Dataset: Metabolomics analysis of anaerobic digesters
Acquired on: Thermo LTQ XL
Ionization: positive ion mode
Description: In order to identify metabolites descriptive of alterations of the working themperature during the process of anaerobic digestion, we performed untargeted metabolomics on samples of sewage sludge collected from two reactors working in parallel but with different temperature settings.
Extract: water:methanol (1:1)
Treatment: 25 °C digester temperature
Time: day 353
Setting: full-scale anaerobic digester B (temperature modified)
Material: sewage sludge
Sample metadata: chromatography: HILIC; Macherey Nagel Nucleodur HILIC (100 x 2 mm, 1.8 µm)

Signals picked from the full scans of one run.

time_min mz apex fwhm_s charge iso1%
8.07 112.895 1.6e4 21 - -
8.07 483.311 1.2e4 7 2 89
8.07 172.152 9.1e3 7 - -
8.07 424.278 9.0e3 5 - -
8.07 171.068 8.0e3 30 - -
8.09 423.274 3.3e4 16 2 55
8.09 164.099 1.1e4 16 - -
8.09 412.778 1.1e4 6 - -
8.09 387.246 8.7e3 19 - -
8.09 150.094 8.1e3 13 - -
8.09 442.326 7.9e3 5 - -
8.10 165.109 2.0e5 5 - -
8.10 245.186 1.4e5 14 - -
8.10 326.067 1.2e4 25 - -
8.12 433.740 1.6e4 16 2 42
8.12 111.091 1.1e4 5 - -
8.13 434.791 1.4e4 6 - -
8.13 424.327 9.2e3 14 - -
8.13 104.992 7.6e3 6 - -
8.15 109.075 2.1e4 14 - -
8.15 100.112 1.3e4 19 - -
8.15 295.165 9.8e3 26 - -
8.15 97.076 8.1e3 15 - -
8.18 164.106 6.6e4 11 - -
8.18 102.074 3.8e4 31 - -
8.18 158.012 1.1e4 7 - -
8.18 107.055 9.8e3 7 - -
8.19 456.804 1.2e4 7 - -
8.19 472.821 1.2e4 13 - -
8.21 165.109 2.3e5 5 - -
8.21 164.102 2.0e4 5 - -
8.21 446.340 9.9e3 8 - -
8.21 263.178 9.5e3 17 - -
8.21 281.149 7.2e3 5 - -
8.22 118.086 8.3e4 26 - -
8.22 192.141 4.2e4 28 - -
8.22 445.287 3.8e4 12 - -
8.22 104.106 9.2e3 20 - -
8.22 419.723 9.0e3 16 - -
8.22 164.124 8.3e3 13 - -
8.24 114.091 1.7e4 44 - -
8.24 101.073 1.6e4 5 - -
8.24 376.321 1.4e4 9 - -
8.24 180.978 1.2e4 5 - -
8.24 409.761 1.2e4 12 - -
8.25 202.180 4.0e4 13 - -
8.25 164.116 2.4e4 19 - -
8.25 81.987 1.7e4 42 - -
8.25 325.073 1.5e4 19 - -
8.25 164.171 1.4e4 60 - -
8.25 449.216 1.4e4 23 - -
8.25 455.752 1.2e4 19 2 77
8.27 316.223 1.3e4 12 - -
8.27 458.297 8.6e3 8 - -
8.27 243.287 8.0e3 28 - -
8.29 237.123 2.1e4 7 - -
8.29 109.076 1.8e4 24 - -
8.29 409.259 1.5e4 23 - -
8.29 445.790 1.4e4 25 - -
8.29 306.263 1.3e4 62 - -
8.29 253.085 1.2e4 38 - -
8.29 355.024 1.1e4 17 - -
8.29 468.353 1.0e4 13 - -
8.29 281.189 9.4e3 13 - -
8.29 352.064 8.0e3 8 - -
8.29 260.222 7.5e3 11 - -
8.30 333.042 1.5e5 23 1 9
8.30 350.068 7.4e4 25 - -
8.30 192.141 4.9e4 5 - -
8.30 370.998 2.9e4 22 - -
8.30 330.239 1.4e4 14 - -
8.31 164.105 4.6e4 9 - -
8.31 117.113 1.8e4 10 - -
8.31 279.159 1.1e4 9 - -
8.31 359.734 9.6e3 14 - -
8.31 293.127 9.0e3 19 - -
8.31 105.042 7.4e3 17 - -
8.31 273.030 7.2e3 25 - -
8.33 120.966 2.1e4 17 - -
8.33 98.975 1.0e4 26 - -
8.33 267.171 7.2e3 24 - -
8.35 146.099 1.6e4 12 - -
8.35 477.766 1.5e4 10 - -
8.35 253.085 1.4e4 40 - -
8.35 685.486 1.2e4 8 - -
8.35 73.076 8.1e3 14 - -
8.36 165.109 2.9e5 14 1 5
8.36 431.272 1.8e4 15 - -
8.36 500.830 1.1e4 6 - -
8.36 441.737 9.5e3 14 - -
8.36 351.072 7.9e3 20 - -
8.36 82.970 7.7e3 49 - -
8.36 131.162 7.1e3 10 - -
8.37 287.116 1.2e5 11 - -
8.37 192.141 4.7e4 4 - -
8.37 235.074 4.2e4 62 - -
8.37 467.303 1.9e4 9 2 82
8.37 242.087 1.5e4 20 - -
8.39 467.300 2.0e4 17 - -
8.39 104.992 1.5e4 30 - -
8.39 372.347 9.5e3 22 - -
8.39 453.787 9.2e3 12 - -
8.39 104.107 8.3e3 8 - -
8.40 178.125 2.5e4 32 - -
8.40 286.120 2.1e4 35 - -
8.42 164.099 1.6e4 10 - -
8.42 164.121 1.3e4 32 - -
8.42 95.060 1.1e4 9 - -
8.42 500.279 1.1e4 10 - -
8.42 463.750 1.1e4 13 - -
8.42 97.076 1.0e4 12 - -
8.42 183.047 7.6e3 17 - -
8.44 489.313 3.3e4 10 2 49
8.44 325.072 1.7e4 7 - -
8.44 205.097 1.3e4 13 - -
8.44 232.173 1.2e4 13 - -
8.45 150.094 1.2e4 31 - -
8.45 114.091 1.1e4 9 - -
8.45 485.763 1.0e4 19 - -
8.45 138.938 9.8e3 19 - -
8.45 286.098 8.5e3 11 - -
8.45 105.042 8.4e3 9 - -
8.46 499.778 1.7e4 13 - -
8.46 358.367 8.0e3 5 - -
8.46 146.095 7.4e3 4 - -
8.48 60.044 3.6e5 7 - -
8.48 231.170 1.0e5 14 - -
8.48 702.496 7.4e3 8 - -
8.48 345.170 7.4e3 29 - -
8.49 109.076 2.1e4 7 - -
8.49 453.285 1.9e4 13 - -
8.49 463.302 1.4e4 11 - -
8.49 141.005 8.1e3 13 - -
8.51 146.093 1.6e4 27 - -
8.52 320.258 2.1e5 7 1 20
8.52 511.828 1.0e4 14 - -
8.52 340.196 8.2e3 12 - -
8.54 60.044 3.2e5 4 - -
8.54 166.086 8.4e4 12 - -
8.54 167.964 9.3e3 28 - -
8.54 398.002 8.7e3 20 - -
8.54 96.921 8.5e3 35 - -
8.55 192.141 4.9e4 14 - -
8.55 81.987 2.0e4 15 - -
8.55 466.292 7.6e3 11 - -
8.57 511.326 3.4e4 10 - -
8.57 83.060 7.7e3 12 - -
8.57 263.178 7.1e3 6 - -
8.58 348.289 2.3e4 8 - -
8.58 286.107 2.2e4 44 - -
8.58 146.094 1.6e4 6 - -
8.58 391.284 1.1e4 24 - -
8.60 325.073 1.8e4 7 - -
8.60 166.116 9.2e3 21 - -
8.61 60.044 3.4e5 4 - -
8.61 64.015 2.7e5 8 - -
8.61 74.096 1.0e5 51 - -
8.61 330.042 3.0e4 23 - -
8.61 309.097 1.0e4 10 - -
8.61 286.099 1.0e4 8 - -
8.61 488.306 9.6e3 5 - -
8.61 66.149 8.5e3 25 - -
8.61 155.154 8.0e3 7 - -
8.63 332.218 1.6e4 28 - -
8.63 609.176 7.7e3 13 - -
8.64 286.107 2.6e4 14 - -
8.64 475.298 2.3e4 13 2 57
8.64 104.992 2.0e4 7 - -
8.64 521.791 2.0e4 4 - -
8.64 316.223 1.8e4 13 - -
8.64 178.125 1.8e4 6 - -
8.64 289.113 1.2e4 37 - -
8.64 158.153 1.0e4 21 - -
8.66 126.021 6.7e4 12 - -
8.66 268.097 2.9e4 4 1 29
8.66 497.310 2.8e4 7 2 33
8.66 81.987 2.4e4 6 - -
8.66 455.347 2.0e4 26 - -
8.66 302.207 1.9e4 10 - -
8.66 286.122 1.9e4 10 - -
8.66 533.841 1.6e4 13 - -
8.66 105.042 1.1e4 26 - -
8.66 107.055 1.1e4 19 - -
8.66 303.031 9.5e3 13 - -
8.66 382.028 8.7e3 5 - -
8.67 143.048 2.6e4 15 - -
8.67 123.094 1.4e4 19 - -
8.67 519.324 1.3e4 17 - -
8.67 565.817 1.1e4 21 - -
8.67 73.076 9.9e3 7 - -
8.70 543.804 1.2e4 22 - -
8.72 555.352 2.0e4 15 2 68
8.72 533.339 1.8e4 19 - -
8.72 529.788 1.4e4 17 - -
8.72 577.868 1.2e4 22 - -
8.72 499.383 9.5e3 4 - -
8.72 519.826 9.2e3 9 - -
8.72 566.318 9.2e3 11 - -
8.72 151.096 8.9e3 8 - -
8.73 140.001 1.2e5 46 - -
8.73 123.090 2.3e4 5 - -
8.73 96.921 8.8e3 15 - -
8.75 183.047 1.1e4 5 - -
8.75 123.093 1.0e4 8 - -
8.76 60.044 3.7e5 7 - -
8.76 286.119 4.0e4 5 - -
8.76 325.073 2.4e4 9 - -
8.76 104.992 1.2e4 6 - -
8.76 507.775 9.5e3 17 - -
8.76 373.244 8.8e3 19 - -
8.76 200.025 8.6e3 6 - -
8.76 309.099 7.5e3 10 - -
8.78 81.987 2.0e4 4 - -
8.78 164.117 1.2e4 30 - -
8.78 206.991 9.8e3 72 - -
8.78 254.157 8.7e3 41 - -
8.78 320.058 8.3e3 13 - -
8.79 126.021 5.7e4 12 - -
8.79 364.284 1.4e4 11 - -
8.79 318.202 9.8e3 12 - -
8.79 286.129 9.3e3 5 - -
8.79 114.091 8.6e3 4 - -
8.81 64.015 3.5e5 13 - -
8.81 101.071 1.4e5 14 - -
8.81 165.109 9.5e4 8 - -
8.81 286.098 8.9e3 12 - -
8.82 217.154 2.7e4 11 - -
8.82 303.031 8.6e3 11 - -
8.82 80.993 8.3e3 10 - -
8.82 146.980 7.7e3 14 - -
8.82 222.054 7.4e3 14 - -
8.84 132.101 1.9e5 20 - -
8.84 153.032 3.4e4 18 - -
8.84 577.366 2.1e4 13 - -
8.84 286.123 1.5e4 9 - -
8.84 130.108 1.3e4 8 - -
8.84 131.162 9.1e3 6 - -
8.85 541.840 8.2e3 8 - -
8.87 74.096 1.3e5 27 - -
8.87 599.379 1.7e4 18 - -
8.88 64.015 2.8e5 7 - -
8.88 268.097 2.9e4 24 - -
8.88 165.965 1.4e4 24 - -
8.88 129.102 1.1e4 11 - -
8.88 195.043 1.0e4 5 - -
8.88 77.071 7.5e3 20 - -
8.90 60.044 3.3e5 6 - -
8.90 81.988 2.6e4 8 - -
8.90 551.802 1.2e4 10 - -
8.90 146.094 9.5e3 12 - -
8.91 325.073 1.9e4 9 - -
8.91 266.157 1.7e4 10 - -
8.91 587.830 9.8e3 18 - -
8.91 573.815 8.8e3 9 - -
8.91 243.287 7.7e3 26 - -
8.93 158.996 5.0e4 24 - -
8.93 541.337 1.4e4 22 - -
8.93 98.975 1.1e4 31 - -
8.93 701.494 8.6e3 10 - -
8.93 59.066 7.6e3 5 - -
8.93 609.174 7.2e3 12 - -
8.94 64.015 3.6e5 6 - -
8.94 165.109 1.0e5 8 - -
8.94 163.968 2.2e4 39 - -
8.94 178.125 2.0e4 7 - -
8.94 114.091 1.5e4 29 - -
8.94 124.086 1.2e4 32 - -
8.94 631.857 1.0e4 4 - -
8.94 237.123 9.0e3 12 - -
8.97 112.895 1.8e4 19 - -
8.97 563.350 1.0e4 19 2 77
8.99 60.057 1.6e4 7 - -
8.99 610.345 9.0e3 8 - -
8.99 286.129 8.8e3 6 - -
8.99 150.094 8.7e3 28 - -
9.00 204.995 1.6e4 45 - -
9.00 86.096 1.4e4 20 - -
9.02 325.072 2.3e4 7 - -
9.02 146.093 8.5e3 20 - -
9.02 286.127 8.0e3 6 - -
9.02 183.047 7.3e3 8 - -
9.02 164.079 7.2e3 17 - -
9.03 195.043 1.1e4 19 - -
9.03 599.880 9.0e3 8 - -
9.05 233.149 3.4e4 13 1 17
9.05 411.321 1.0e4 45 - -
9.06 60.044 2.6e5 10 - -
9.06 96.921 9.7e3 12 - -
9.06 359.228 8.0e3 15 - -
9.06 584.279 7.0e3 10 - -
9.08 455.347 1.9e4 41 - -
9.08 286.123 1.6e4 10 - -
9.08 392.316 1.5e4 12 - -
9.08 631.858 9.3e3 13 - -
9.08 182.031 7.9e3 29 - -
9.09 64.015 3.8e5 5 - -
9.09 164.140 8.2e3 18 - -
9.09 642.322 7.4e3 5 - -
9.11 60.044 3.3e5 12 - -
9.12 124.095 7.9e3 4 - -
9.12 286.183 7.8e3 8 - -
9.12 213.934 7.4e3 14 - -
9.14 140.001 2.0e5 47 - -
9.14 132.101 7.6e4 10 - -
9.14 325.072 2.9e4 11 - -
9.14 182.081 1.9e4 13 - -
9.14 338.967 1.1e4 47 - -
9.15 117.113 7.1e4 27 - -
9.15 288.117 1.9e4 10 - -
9.15 621.392 1.2e4 19 2 69
9.17 382.028 1.0e4 43 - -
9.17 96.921 9.4e3 13 - -
9.17 60.349 9.0e3 37 - -
9.17 609.176 8.2e3 10 - -
9.18 155.087 1.6e4 15 - -
9.18 112.896 1.2e4 6 - -
9.20 199.039 3.1e4 67 - -
9.20 617.841 9.4e3 16 - -
9.20 286.096 8.1e3 12 - -
9.21 181.028 1.6e5 92 - -
9.21 219.017 5.2e4 24 - -
9.21 153.090 4.4e4 23 - -
9.21 319.136 1.4e4 15 - -
9.21 359.229 1.0e4 8 - -
9.21 183.047 8.2e3 4 - -
9.21 166.114 8.1e3 23 - -
9.23 335.110 9.6e3 21 - -
9.24 203.139 6.5e4 9 - -
9.24 150.058 1.8e4 10 - -
9.24 310.092 1.0e4 26 - -
9.24 79.991 8.8e3 4 - -
9.26 336.253 2.6e4 9 - -
9.27 104.992 2.6e4 25 - -
9.27 286.108 2.1e4 13 - -
9.27 286.129 9.2e3 7 - -
9.29 330.042 2.8e4 15 - -
9.29 204.141 2.7e4 39 - -
9.29 218.943 1.5e4 11 - -
9.29 289.113 1.5e4 20 - -
9.29 629.389 9.7e3 6 - -
9.29 198.950 8.0e3 8 - -
9.30 60.044 3.4e5 6 - -
9.30 204.015 1.2e4 29 - -
9.30 81.044 7.3e3 8 - -
9.32 201.026 2.8e4 54 - -
9.32 204.994 1.7e4 22 - -
9.32 354.941 1.3e4 31 - -
9.32 60.349 1.1e4 27 - -
9.32 59.067 7.9e3 6 - -
9.33 179.048 7.4e4 16 - -
9.33 217.004 1.5e4 12 - -
9.33 164.102 1.4e4 17 - -
9.33 306.263 1.1e4 41 - -
9.33 398.001 1.1e4 17 - -
9.33 247.166 1.0e4 22 - -
9.33 59.047 9.2e3 17 - -
9.33 146.165 7.6e3 25 - -
9.35 348.053 1.7e4 19 - -
9.35 124.095 1.2e4 10 - -
9.36 104.992 2.8e4 48 - -
9.36 240.999 1.4e4 28 - -
9.36 98.975 1.2e4 48 - -
9.36 104.107 9.9e3 28 - -
9.38 178.125 3.1e4 28 - -
9.38 241.049 9.8e3 15 - -
9.38 237.979 8.4e3 15 - -
9.38 213.934 8.3e3 8 - -
9.38 269.098 8.1e3 11 - -
9.38 363.162 7.6e3 7 - -
9.39 325.072 4.0e4 13 - -
9.39 59.062 1.5e4 22 - -
9.39 256.964 1.4e4 35 - -
9.39 379.136 1.2e4 16 - -
9.39 60.057 1.1e4 16 - -
9.39 171.132 1.0e4 14 - -
9.39 262.981 9.4e3 17 - -
9.39 141.005 7.2e3 15 - -
9.41 120.966 9.2e4 52 - -
9.41 287.036 9.0e4 14 - -
9.41 165.109 8.8e4 13 - -
9.41 268.098 1.8e4 6 - -
9.41 114.091 9.5e3 28 - -
9.41 676.386 7.5e3 9 - -
9.41 423.162 7.0e3 14 - -
9.42 164.107 3.3e4 7 - -
9.44 304.063 3.7e4 11 - -
9.44 218.033 3.4e4 47 - -
9.44 158.012 2.8e4 38 - -
9.44 286.106 2.6e4 21 - -
9.44 316.985 1.7e4 25 - -
9.44 237.090 1.1e4 17 - -
9.44 288.191 9.7e3 11 - -
9.45 288.117 2.7e4 24 - -
9.45 324.992 2.0e4 14 - -
9.45 220.021 1.0e4 7 - -
9.45 158.985 8.5e3 32 - -
9.45 81.044 7.7e3 19 - -
9.48 83.060 1.1e4 10 - -
9.48 124.086 9.9e3 15 - -
9.48 399.999 7.3e3 5 - -
